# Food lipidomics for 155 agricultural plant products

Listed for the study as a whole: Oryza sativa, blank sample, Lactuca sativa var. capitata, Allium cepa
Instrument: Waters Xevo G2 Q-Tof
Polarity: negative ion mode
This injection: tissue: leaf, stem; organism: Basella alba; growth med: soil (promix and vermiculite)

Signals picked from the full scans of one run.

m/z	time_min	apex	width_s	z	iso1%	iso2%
696.476	5.50	2.6e2	4	-	-	-
1049.738	5.50	5.2e2	4	-	-	-
695.464	5.50	4.9e2	2	-	-	-
872.633	5.50	4.2e2	5	-	-	-
995.564	5.50	3.6e2	2	-	-	-
691.443	5.51	3.6e2	2	-	-	-
947.665	5.51	3.1e2	5	-	-	-
867.640	5.51	2.9e2	4	-	-	-
144.883	5.51	2.6e2	10	-	-	-
826.573	5.52	4.7e2	3	-	-	-
1061.701	5.53	4.2e2	4	-	-	-
842.595	5.53	3.7e2	5	-	-	-
998.552	5.54	2.9e2	4	-	-	-
997.592	5.56	7.2e2	5	-	-	-
880.652	5.56	4.3e2	5	-	-	-
800.625	5.56	3.3e2	10	-	-	-
1011.582	5.56	3.1e2	6	-	-	-
159.976	5.56	2.5e2	12	-	-	-
931.527	5.58	4.8e2	6	-	-	-
858.628	5.58	4.1e2	10	-	-	-
824.627	5.58	4.0e2	7	-	-	-
996.543	5.58	3.1e2	5	-	-	-
1426.988	5.59	7.7e2	4	-	-	-
999.558	5.59	7.5e2	5	-	-	-
989.505	5.59	5.7e2	7	-	-	-
1005.536	5.59	4.5e2	7	-	-	-
856.624	5.59	3.9e2	11	-	-	-
981.552	5.59	3.2e2	4	1	57	-
692.297	5.59	3.2e2	5	-	-	-
219.845	5.59	2.4e2	7	-	-	-
101.934	5.59	2.3e2	8	-	-	-
893.651	5.61	7.0e2	8	1	87	-
995.576	5.61	6.3e2	5	-	-	-
952.561	5.61	6.0e2	5	-	-	-
961.546	5.61	5.5e2	4	-	-	-
1006.518	5.61	5.5e2	6	-	-	-
1003.574	5.61	5.2e2	4	-	-	-
862.662	5.61	5.1e2	5	-	-	-
709.293	5.61	4.1e2	6	-	-	-
858.644	5.61	4.0e2	8	-	-	-
1012.560	5.61	3.8e2	6	-	-	-
992.517	5.61	2.8e2	6	-	-	-
901.680	5.62	7.0e2	6	-	-	-
889.669	5.62	4.9e2	6	-	-	-
902.695	5.62	4.2e2	2	1	32	-
684.616	5.63	4.4e2	5	-	-	-
830.591	5.63	4.2e2	6	-	-	-
199.809	5.63	3.0e2	8	-	-	-
952.498	5.66	5.2e2	3	-	-	-
860.623	5.66	4.7e2	4	-	-	-
990.506	5.66	4.2e2	5	-	-	-
671.471	5.68	7.1e2	5	-	-	-
670.460	5.68	4.1e2	5	-	-	-
899.662	5.68	3.9e2	6	-	-	-
562.499	5.68	3.2e2	4	-	-	-
199.806	5.69	4.1e2	5	-	-	-
830.671	5.69	2.2e2	3	-	-	-
898.641	5.69	6.2e2	4	-	-	-
745.625	5.69	5.3e2	4	-	-	-
804.586	5.69	3.8e2	8	-	-	-
120.053	5.69	2.2e2	2	-	-	-
816.544	5.69	2.2e2	1	-	-	-
873.621	5.70	6.6e2	1	-	-	-
697.489	5.70	3.9e2	1	-	-	-
1053.748	5.70	5.6e2	3	-	-	-
691.445	5.70	3.3e2	2	-	-	-
134.038	5.70	2.7e2	4	-	-	-
159.981	5.70	2.5e2	3	-	-	-
860.638	5.71	5.0e2	10	-	-	-
713.607	5.71	4.5e2	2	-	-	-
745.639	5.71	3.9e2	2	-	-	-
903.660	5.71	2.9e2	4	-	-	-
764.659	5.71	2.7e2	2	-	-	-
827.624	5.71	2.3e2	3	-	-	-
136.052	5.71	2.1e2	7	-	-	-
728.627	5.72	6.5e2	3	-	-	-
861.652	5.72	3.2e2	3	-	-	-
990.562	5.72	2.2e2	3	-	-	-
693.459	5.72	6.0e2	1	-	-	-
695.465	5.72	4.9e2	4	-	-	-
907.682	5.72	3.8e2	1	-	-	-
955.580	5.72	3.3e2	3	-	-	-
845.600	5.72	2.3e2	2	-	-	-
831.594	5.72	2.2e2	3	-	-	-
1079.741	5.72	5.9e2	1	-	-	-
778.581	5.72	5.0e2	1	-	-	-
559.482	5.72	4.8e2	4	-	-	-
322.717	5.72	2.4e2	3	-	-	-
879.658	5.73	5.1e2	3	-	-	-
1025.736	5.73	3.9e2	6	-	-	-
944.674	5.73	3.5e2	2	-	-	-
832.633	5.73	2.4e2	2	-	-	-
728.633	5.73	3.8e2	2	-	-	-
978.746	5.74	5.0e2	3	-	-	-
928.703	5.74	2.7e2	2	-	-	-
681.634	5.74	6.8e2	3	-	-	-
897.657	5.74	4.8e2	2	-	-	-
778.593	5.74	3.0e2	2	-	-	-
1053.759	5.74	2.9e2	2	-	-	-
900.651	5.74	2.6e2	2	-	-	-
880.660	5.74	2.6e2	4	-	-	-
924.665	5.74	2.3e2	3	-	-	-
1025.728	5.75	3.6e2	2	1	58	-
531.456	5.75	2.3e2	2	-	-	-
899.637	5.75	2.3e2	2	-	-	-
1081.754	5.75	2.2e2	3	-	-	-
727.624	5.75	6.6e2	1	-	-	-
842.587	5.75	2.8e2	2	-	-	-
320.718	5.75	2.2e2	2	-	-	-
897.675	5.76	7.2e2	2	-	-	-
856.608	5.76	4.0e2	2	-	-	-
970.546	5.76	2.5e2	2	-	-	-
804.581	5.76	5.2e2	1	-	-	-
927.689	5.76	4.2e2	5	-	-	-
299.205	5.76	3.9e2	2	-	-	-
697.481	5.76	3.8e2	3	-	-	-
892.622	5.76	3.4e2	3	-	-	-
197.812	5.77	4.0e2	2	-	-	-
922.589	5.77	2.9e2	3	-	-	-
1125.682	5.77	5.7e2	3	-	-	-
909.685	5.77	3.7e2	3	-	-	-
106.039	5.77	2.8e2	2	-	-	-
876.619	5.77	2.3e2	3	-	-	-
873.634	5.77	7.5e2	6	-	-	-
900.651	5.77	4.7e2	2	-	-	-
907.680	5.78	7.6e2	3	-	-	-
726.635	5.78	6.5e2	1	-	-	-
559.471	5.78	5.2e2	4	-	-	-
695.479	5.78	3.5e2	2	-	-	-
926.681	5.78	2.4e2	3	-	-	-
832.610	5.78	2.2e2	3	-	-	-
1012.558	5.78	2.1e2	3	-	-	-
144.881	5.78	3.3e2	7	-	-	-
322.715	5.78	3.2e2	2	-	-	-
828.594	5.78	2.5e2	2	-	-	-
940.555	5.78	2.3e2	5	-	-	-
1076.736	5.79	5.6e2	2	-	-	-
695.464	5.79	4.7e2	4	-	-	-
670.457	5.79	3.7e2	4	-	-	-
826.553	5.79	2.6e2	2	-	-	-
1126.729	5.80	4.0e2	2	1	84	-
861.634	5.80	2.5e2	2	-	-	-
893.649	5.80	2.2e2	2	-	-	-
180.840	5.80	6.8e2	7	-	-	-
299.204	5.80	5.8e2	4	-	-	-
693.459	5.80	5.2e2	2	-	-	-
977.762	5.80	4.6e2	2	-	-	-
1066.735	5.80	3.6e2	1	-	-	-
1142.734	5.80	3.5e2	2	-	-	-
142.878	5.80	2.3e2	2	-	-	-
813.624	5.80	7.1e2	5	-	-	-
485.285	5.80	3.4e2	4	-	-	-
159.974	5.80	3.1e2	4	-	-	-
1112.764	5.80	2.8e2	3	-	-	-
843.637	5.80	2.3e2	2	-	-	-
1141.711	5.81	3.9e2	2	-	-	-
144.879	5.81	3.0e2	4	-	-	-
832.629	5.81	2.7e2	3	-	-	-
1087.743	5.81	2.6e2	2	-	-	-
137.033	5.81	2.3e2	1	-	-	-
1029.744	5.81	2.2e2	3	-	-	-
954.512	5.81	2.2e2	6	-	-	-
136.052	5.81	2.2e2	7	-	-	-
692.441	5.82	3.2e2	2	-	-	-
1125.706	5.82	7.0e2	4	-	-	-
1187.713	5.82	6.2e2	3	1	80	29
1066.721	5.82	4.7e2	3	-	-	-
691.441	5.82	4.2e2	4	-	-	-
695.477	5.82	3.2e2	2	-	-	-
694.451	5.82	3.0e2	4	-	-	-
900.639	5.82	3.6e2	1	-	-	-
123.055	5.82	2.6e2	4	-	-	-
804.570	5.82	2.6e2	2	-	-	-
106.037	5.82	2.3e2	2	-	-	-
142.884	5.83	3.1e2	3	-	-	-
620.456	5.83	2.4e2	3	-	-	-
925.668	5.83	2.1e2	2	-	-	-
897.663	5.83	3.8e2	3	-	-	-
861.644	5.83	2.6e2	4	-	-	-
1076.735	5.84	3.3e2	2	-	-	-
1113.759	5.84	2.8e2	2	-	-	-
876.664	5.84	2.6e2	2	-	-	-
814.621	5.84	2.6e2	1	-	-	-
898.646	5.84	6.5e2	2	-	-	-
495.476	5.84	4.8e2	5	-	-	-
938.542	5.85	6.8e2	7	-	-	-
693.449	5.85	4.8e2	4	-	-	-
1187.734	5.85	3.8e2	2	-	-	-
691.429	5.85	3.4e2	2	-	-	-
844.621	5.85	2.4e2	4	-	-	-
1061.750	5.85	2.8e2	2	-	-	-
830.590	5.85	2.2e2	4	-	-	-
826.642	5.85	4.0e2	1	-	-	-
485.282	5.85	3.1e2	2	-	-	-
1007.719	5.85	2.8e2	3	-	-	-
1070.702	5.86	2.7e2	3	-	-	-
850.625	5.87	2.5e2	3	-	-	-
299.200	5.87	5.1e2	5	-	-	-
1069.720	5.87	4.4e2	4	-	-	-
1193.693	5.87	4.2e2	1	-	-	-
